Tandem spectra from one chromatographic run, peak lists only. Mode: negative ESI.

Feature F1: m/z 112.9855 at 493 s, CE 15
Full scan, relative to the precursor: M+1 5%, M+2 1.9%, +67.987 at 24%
99.927 999
107.486 595

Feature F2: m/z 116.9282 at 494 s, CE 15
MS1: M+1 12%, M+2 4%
99.925 999
100.926 73
102.925 110
116.927 120

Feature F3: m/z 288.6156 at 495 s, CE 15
79.956 187
94.978 170
96.959 999
112.039 234
124.010 457
163.074 319
176.860 234
216.149 159
221.086 223

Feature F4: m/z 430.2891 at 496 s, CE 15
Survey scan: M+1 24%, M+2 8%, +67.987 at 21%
142.910 346
179.053 259
187.092 138
199.851 147
202.934 216
209.079 242
232.827 999
234.829 130
265.044 268
293.815 476
367.170 450
368.292 156
375.144 294

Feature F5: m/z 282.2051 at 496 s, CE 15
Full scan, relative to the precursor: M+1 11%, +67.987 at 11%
52.070 37
109.907 20
123.009 45
133.067 36
173.100 23
189.089 48
205.159 34
211.039 18
224.812 20
228.829 18
229.287 18
253.052 127
254.062 69
269.084 999
270.087 170

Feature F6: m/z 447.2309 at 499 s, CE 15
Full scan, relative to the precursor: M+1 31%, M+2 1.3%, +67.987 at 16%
74.954 250
111.111 365
120.899 301
124.008 476
149.001 254
159.929 301
161.838 222
172.957 301
198.861 491
218.886 238
222.065 428
243.192 999
250.225 349
253.216 301
254.812 254
257.083 238
258.880 349
331.216 460
355.789 317
367.220 476
386.339 507
389.301 904
406.124 238
429.802 555
433.238 460
447.231 650

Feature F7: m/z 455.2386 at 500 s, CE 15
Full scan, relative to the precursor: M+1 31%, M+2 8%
89.980 17
96.960 105
97.086 11
97.101 11
100.955 9
138.908 7
144.911 7
161.915 6
181.977 6
199.112 12
206.888 6
211.042 6
224.961 8
233.851 6
234.842 11
247.965 8
258.180 8
281.210 10
298.813 9
301.250 7
310.932 9
314.171 15
319.099 10
322.786 6
324.334 10
326.982 6
329.281 20
331.248 7
354.209 9
357.243 8
373.929 9
386.835 6
419.238 18
422.421 6
446.529 6
455.240 999

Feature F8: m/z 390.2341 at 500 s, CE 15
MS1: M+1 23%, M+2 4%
100.931 89
114.948 46
117.927 65
140.886 106
150.916 51
171.984 70
183.015 149
183.856 79
210.852 41
261.166 46
263.156 43
264.987 46
265.176 38
281.121 68
297.113 60
308.789 95
315.255 41
325.180 999
325.232 60
346.988 43
349.947 43

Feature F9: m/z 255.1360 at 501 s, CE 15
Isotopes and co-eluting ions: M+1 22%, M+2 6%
96.898 708
159.893 916
166.238 708
197.060 999
236.433 874

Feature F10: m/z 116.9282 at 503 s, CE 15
84.883 120
99.925 999
100.140 95
116.925 114
116.930 66

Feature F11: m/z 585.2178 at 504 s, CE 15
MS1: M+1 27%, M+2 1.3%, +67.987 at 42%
113.025 90
116.929 150
145.964 79
220.018 82
246.938 85
248.955 98
259.243 118
298.015 123
303.232 282
304.884 57
335.780 85
342.997 46
343.041 71
353.051 46
381.181 49
383.235 63
390.233 74
422.102 63
431.234 63
449.246 999
449.979 60
450.250 386
456.752 52
464.277 49
497.080 52
498.704 107
500.262 71
501.262 57
515.587 77
517.229 642
518.231 295
519.240 85
539.139 60
541.558 71
543.136 90
570.605 52

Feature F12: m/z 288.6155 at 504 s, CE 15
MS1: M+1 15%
51.956 447
53.903 657
79.958 999
96.959 421
143.050 973
144.924 552
159.895 394
228.071 946
249.828 552

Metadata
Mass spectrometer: Waters SYNAPT G2-S
